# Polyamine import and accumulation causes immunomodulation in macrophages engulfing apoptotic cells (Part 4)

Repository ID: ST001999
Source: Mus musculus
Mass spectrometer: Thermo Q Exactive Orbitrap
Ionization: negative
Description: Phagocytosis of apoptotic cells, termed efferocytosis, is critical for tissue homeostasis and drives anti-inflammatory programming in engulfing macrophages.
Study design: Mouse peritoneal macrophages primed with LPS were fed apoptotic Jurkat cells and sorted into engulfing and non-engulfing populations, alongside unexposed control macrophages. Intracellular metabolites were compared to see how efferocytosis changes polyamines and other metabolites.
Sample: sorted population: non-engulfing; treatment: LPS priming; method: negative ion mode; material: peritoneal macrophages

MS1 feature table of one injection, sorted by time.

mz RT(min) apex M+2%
283.264 1.31 7.7e3 -
115.000 1.31 1.6e4 -
88.986 1.31 1.1e4 -
88.047 1.31 7.5e3 -
163.966 1.32 1.1e4 -
149.034 1.33 5.9e3 -
73.015 1.34 7.1e4 -
89.994 1.34 1.4e4 -
164.082 1.34 6.5e3 -
136.961 1.34 1.2e4 -
78.984 1.34 7.5e3 -
169.011 1.35 8.0e3 -
290.924 1.35 7.9e3 -
144.110 1.35 6.5e3 -
126.996 1.36 1.1e4 -
103.017 1.38 8.5e3 -
134.023 1.38 5.9e3 -
188.938 1.38 2.3e4 -
141.021 1.38 1.2e4 -
127.004 1.38 1.2e4 -
186.929 1.38 6.6e3 -
236.939 1.38 6.3e3 -
141.012 1.41 2.5e4 -
224.915 1.41 7.3e3 -
239.077 1.41 7.2e3 -
100.998 1.41 1.6e4 -
138.018 1.41 1.4e4 -
101.979 1.41 1.0e4 -
139.039 1.43 7.1e3 -
86.006 1.43 5.6e3 -
164.894 1.44 2.6e4 -
156.954 1.44 1.4e4 -
199.169 1.44 1.1e4 -
124.014 1.44 1.1e4 -
252.925 1.44 6.2e3 -
93.995 1.44 6.2e3 -
118.925 1.44 7.3e4 -
160.891 1.44 3.6e4 -
161.893 1.44 2.4e4 -
220.913 1.44 1.1e4 -
103.017 1.44 1.1e4 -
154.989 1.44 6.0e3 -
100.984 1.45 1.1e5 -
138.018 1.45 1.4e4 -
144.974 1.45 1.2e4 -
244.874 1.45 1.2e4 -
159.084 1.45 8.5e3 -
153.980 1.45 7.6e3 -
176.935 1.45 7.1e3 -
112.022 1.45 7.0e3 -
96.959 1.46 5.8e4 -
156.920 1.46 4.0e4 -
159.893 1.46 3.8e4 -
184.076 1.46 6.8e3 -
75.027 1.47 1.1e4 -
130.013 1.47 9.2e3 -
164.977 1.47 8.1e3 -
184.967 1.48 8.0e3 -
131.000 1.48 7.9e3 -
148.039 1.48 7.2e3 -
117.986 1.48 6.3e3 -
161.099 1.48 6.1e3 -
189.974 1.49 8.0e3 -
178.962 1.49 7.2e3 -
149.023 1.49 6.1e3 -
155.000 1.50 1.2e5 -
134.972 1.50 7.9e4 -
162.959 1.50 7.8e4 -
135.893 1.50 2.8e4 -
132.899 1.50 1.4e4 -
90.970 1.50 1.2e4 -
88.047 1.50 8.6e3 -
178.902 1.50 2.5e4 -
144.029 1.50 1.3e4 -
195.905 1.50 1.2e4 -
121.003 1.50 8.0e3 -
165.040 1.50 7.5e3 -
343.994 1.50 6.2e3 -
149.034 1.50 5.8e3 -
118.941 1.51 1.3e4 -
96.976 1.51 9.9e3 -
156.000 1.51 7.9e3 -
88.998 1.51 6.9e3 -
86.006 1.51 6.7e3 -
93.995 1.51 5.3e3 -
76.968 1.52 1.6e4 -
122.966 1.52 1.6e4 -
138.909 1.52 1.5e4 -
166.956 1.52 1.0e4 -
227.201 1.52 6.6e3 -
252.925 1.52 6.2e3 -
172.957 1.53 2.3e4 -
95.979 1.53 1.6e4 -
158.089 1.53 5.8e3 -
235.170 1.53 5.0e3 -
136.890 1.55 8.0e4 -
194.905 1.55 4.9e4 -
126.904 1.55 2.7e4 -
137.890 1.55 1.1e4 -
130.094 1.55 8.0e3 -
165.018 1.55 7.9e3 -
154.025 1.56 8.3e3 -
105.029 1.56 7.3e3 -
103.002 1.58 1.5e4 -
126.038 1.58 7.4e3 -
239.077 1.58 7.2e3 -
169.011 1.58 6.2e3 -
127.005 1.59 8.4e3 -
96.027 1.59 7.4e3 -
118.028 1.59 5.3e3 -
88.998 1.59 5.0e3 -
118.925 1.61 6.8e4 -
132.980 1.61 1.9e4 -
116.931 1.61 1.8e4 -
283.264 1.61 9.1e3 -
150.888 1.61 7.6e3 -
106.927 1.61 6.1e3 -
160.976 1.61 9.1e4 -
174.991 1.61 3.9e4 -
131.033 1.61 1.8e4 -
117.029 1.61 1.8e4 -
145.050 1.61 1.6e4 -
186.953 1.61 1.1e4 -
101.974 1.61 1.0e4 -
242.979 1.61 9.0e3 -
252.925 1.61 7.4e3 -
148.039 1.61 6.4e3 -
109.022 1.61 6.4e3 -
72.992 1.62 1.4e5 -
146.960 1.62 1.4e5 -
118.965 1.62 5.7e4 -
234.975 1.62 3.8e4 -
132.922 1.62 2.5e4 -
228.964 1.62 2.1e4 -
221.957 1.62 1.7e4 -
132.029 1.62 1.5e4 -
131.045 1.62 1.3e4 -
177.967 1.62 1.3e4 -
136.931 1.62 1.3e4 -
207.941 1.62 1.2e4 -
119.945 1.62 1.1e4 -
190.928 1.62 1.0e4 -
192.964 1.62 9.8e3 -
176.949 1.62 6.6e3 -
173.117 1.62 6.3e3 -
155.081 1.62 5.5e3 -
118.925 1.63 6.9e4 -
90.018 1.63 5.2e4 -
146.964 1.63 2.5e4 -
296.951 1.63 1.2e4 -
163.951 1.63 9.2e3 -
216.853 1.63 8.5e3 -
109.998 1.63 7.0e3 -
108.008 1.63 6.3e3 -
214.948 1.64 2.5e4 -
106.013 1.64 1.7e4 -
142.024 1.64 1.4e4 -
222.955 1.64 1.1e4 -
90.026 1.64 8.1e3 -
112.026 1.64 7.6e3 -
184.076 1.64 7.5e3 -
125.059 1.64 7.3e3 -
152.082 1.64 5.4e3 -
118.013 1.64 1.1e4 -
159.938 1.64 7.7e3 -
144.998 1.64 7.3e3 -
161.011 1.64 6.8e3 -
93.995 1.64 5.5e3 -
116.924 1.65 1.9e4 -
83.026 1.65 1.3e4 -
97.028 1.65 8.9e3 -
235.973 1.66 2.5e4 -
201.025 1.66 2.5e4 -
178.942 1.66 1.2e4 -
86.006 1.66 8.0e3 -
192.928 1.66 7.7e3 -
206.979 1.66 7.3e3 -
137.071 1.66 6.2e3 -
116.932 1.67 1.7e4 -
189.974 1.67 1.3e4 -
184.097 1.67 5.1e3 -
164.926 1.68 1.7e4 -
116.053 1.68 1.6e4 -
130.982 1.68 9.8e3 -
197.962 1.68 9.5e3 -
135.970 1.68 6.3e3 -
88.986 1.68 6.1e3 -
88.998 1.68 5.2e3 -
76.986 1.68 9.4e4 -
282.936 1.68 1.7e4 -
203.990 1.68 1.4e4 -
160.938 1.68 1.4e4 -
256.959 1.69 5.1e4 -
242.943 1.69 3.6e4 -
187.009 1.69 3.4e4 -
172.993 1.69 2.9e4 -
73.039 1.69 2.6e4 -
158.977 1.69 2.1e4 -
220.959 1.69 1.9e4 -
236.971 1.69 1.7e4 -
159.040 1.69 7.7e3 -
78.984 1.69 6.9e3 -
270.975 1.70 3.9e4 -
324.946 1.70 1.9e4 -
310.931 1.70 1.2e4 -
143.990 1.70 9.7e3 -
155.990 1.70 7.8e3 -
85.028 1.71 1.7e5 -
187.991 1.71 3.2e4 -
129.974 1.71 1.7e4 -
150.997 1.71 1.7e5 -
157.086 1.71 1.7e5 -
143.070 1.71 1.5e5 -
220.965 1.71 1.1e5 -
316.947 1.71 1.0e5 -
209.003 1.71 1.0e5 -
276.991 1.71 7.7e4 -
288.953 1.71 7.7e4 -
330.963 1.71 7.6e4 -
140.045 1.71 7.0e4 -
183.102 1.71 5.4e4 -
113.979 1.71 5.3e4 -
291.007 1.71 4.8e4 -
302.969 1.71 4.3e4 -
234.981 1.71 3.6e4 -
356.940 1.71 3.1e4 -
354.925 1.71 3.0e4 -
185.082 1.71 2.8e4 -
398.950 1.71 2.7e4 -
284.990 1.71 2.7e4 -
264.934 1.71 2.4e4 -
89.034 1.71 2.4e4 -
145.086 1.71 2.1e4 -
332.921 1.71 2.1e4 -
278.949 1.71 2.0e4 -
165.018 1.71 1.5e4 -
338.962 1.71 1.4e4 -
346.937 1.71 1.4e4 -
370.956 1.71 1.2e4 -
257.139 1.71 1.1e4 -
153.946 1.71 1.1e4 -
278.924 1.71 9.6e3 -
229.018 1.72 1.7e5 -
125.034 1.72 1.6e5 -
108.019 1.72 1.3e5 -
159.101 1.72 1.2e5 -
128.958 1.72 1.1e5 -
156.990 1.72 1.0e5 -
121.039 1.72 9.9e4 -
101.034 1.72 8.4e4 -
142.974 1.72 7.8e4 -
223.019 1.72 7.6e4 -
229.144 1.72 6.1e4 -
384.935 1.72 2.7e4 -
238.931 1.72 2.4e4 -
211.097 1.72 2.2e4 -
213.112 1.72 2.1e4 -
358.994 1.72 1.9e4 -
306.919 1.72 1.7e4 -
199.097 1.72 1.6e4 -
304.927 1.72 1.5e4 -
102.029 1.72 1.2e4 -
135.944 1.72 1.2e4 -
101.059 1.73 1.7e5 -
111.019 1.73 1.4e5 -
110.999 1.73 6.7e4 -
238.989 1.73 6.0e4 -
131.989 1.73 3.3e4 -
169.086 1.73 2.8e4 -
154.995 1.73 2.2e4 -
197.042 1.73 2.2e4 -
153.054 1.73 1.5e4 -
183.026 1.73 1.5e4 -
209.028 1.73 1.4e4 -
170.081 1.73 1.3e4 -
93.027 1.73 1.3e4 -
149.993 1.73 1.9e5 -
270.171 1.73 9.2e4 -
184.915 1.73 3.8e4 -
227.128 1.73 3.2e4 -
94.028 1.73 2.7e4 -
187.097 1.73 2.4e4 -
80.964 1.73 1.5e4 -
142.086 1.73 1.3e4 -
262.976 1.74 1.8e5 -
180.988 1.74 1.3e5 -
173.117 1.74 1.0e5 -
196.983 1.74 5.3e4 -
186.063 1.74 4.9e4 -
176.046 1.74 1.3e4 -
73.028 1.74 1.7e5 -
294.982 1.74 1.3e5 -
116.933 1.74 1.2e5 -
100.039 1.74 1.0e5 -
241.573 1.74 9.8e4 -
236.096 1.74 9.8e4 -
191.074 1.74 8.0e4 -
187.133 1.74 6.5e4 -
315.181 1.74 5.2e4 -
234.064 1.74 5.2e4 -
166.061 1.74 3.5e4 -
127.111 1.74 3.0e4 -
129.004 1.74 2.7e4 -
193.089 1.74 2.3e4 -
200.079 1.74 2.1e4 -
123.038 1.74 1.6e4 -
169.011 1.74 1.5e4 -
68.994 1.75 1.4e5 -
227.041 1.75 1.0e5 -
497.167 1.75 1.0e5 -
249.077 1.75 9.7e4 -
115.919 1.75 9.4e4 -
140.985 1.75 9.1e4 -
128.070 1.75 7.9e4 -
235.100 1.75 5.4e4 -
213.025 1.75 5.2e4 -
144.922 1.75 5.1e4 -
252.073 1.75 5.0e4 -
241.144 1.75 4.4e4 -
114.988 1.75 4.3e4 -
151.050 1.75 4.1e4 -
126.055 1.75 3.8e4 -
167.019 1.75 3.3e4 -
127.075 1.75 3.1e4 -
96.019 1.75 2.1e4 -
115.989 1.75 2.0e4 -
156.029 1.75 1.8e4 -
143.053 1.75 1.6e4 -
235.082 1.75 1.6e4 -
199.169 1.75 1.6e4 -
144.044 1.75 1.3e4 -
158.938 1.75 1.3e4 -
157.068 1.76 1.0e5 -
236.979 1.76 8.4e4 -
344.979 1.76 4.3e4 -
162.055 1.76 2.5e4 -
237.116 1.76 2.5e4 -
261.059 1.76 2.1e4 -
255.087 1.76 8.7e4 -
83.021 1.76 2.0e4 -
498.289 1.77 7.6e4 -
71.012 1.77 7.3e4 -
179.056 1.77 4.6e4 -
221.085 1.77 2.7e4 -
230.139 1.77 2.3e4 -
241.057 1.77 2.0e4 -
104.010 1.77 1.7e4 -
131.043 1.77 1.5e4 -
116.933 1.78 1.4e5 -
161.063 1.78 3.9e4 -
98.043 1.78 3.7e4 -
262.096 1.78 2.8e4 -
193.008 1.78 2.4e4 -
155.081 1.78 1.7e4 -
126.066 1.78 1.6e4 -
152.082 1.78 1.6e4 -
96.044 1.78 1.3e4 -
327.163 1.78 1.3e4 -
87.018 1.78 1.6e5 -
175.078 1.78 1.4e5 -
254.176 1.78 1.2e5 -
108.044 1.78 6.1e4 -
177.094 1.78 3.4e4 -
124.058 1.78 2.9e4 -
124.039 1.78 2.7e4 -
136.039 1.78 2.7e4 -
139.014 1.78 2.4e4 -
170.978 1.78 2.1e4 -
137.071 1.78 2.0e4 -
184.062 1.78 1.6e4 -
129.969 1.78 1.5e4 -
168.077 1.78 1.4e4 -
149.034 1.78 1.4e4 -
310.163 1.79 1.2e5 -
88.002 1.79 6.8e4 -
283.110 1.79 6.1e4 -
201.112 1.79 3.6e4 -
447.133 1.79 3.2e4 -
343.099 1.79 2.5e4 -
139.061 1.79 2.0e4 -
174.066 1.79 1.7e4 -
135.038 1.79 1.4e4 -
147.055 1.79 1.4e4 -
137.034 1.80 8.2e4 -
93.000 1.80 7.2e4 -
377.076 1.80 4.0e4 -
137.023 1.80 3.4e4 -
116.042 1.80 3.1e4 -
154.061 1.80 3.1e4 -
281.088 1.80 3.1e4 -
394.975 1.80 3.0e4 -
169.061 1.80 2.9e4 -
153.066 1.80 2.3e4 -
288.083 1.80 2.3e4 -
381.047 1.80 1.9e4 -
162.030 1.80 1.5e4 -
158.125 1.80 1.4e4 -
368.976 1.80 1.6e5 -
156.065 1.80 1.5e5 -
307.065 1.80 1.5e5 -
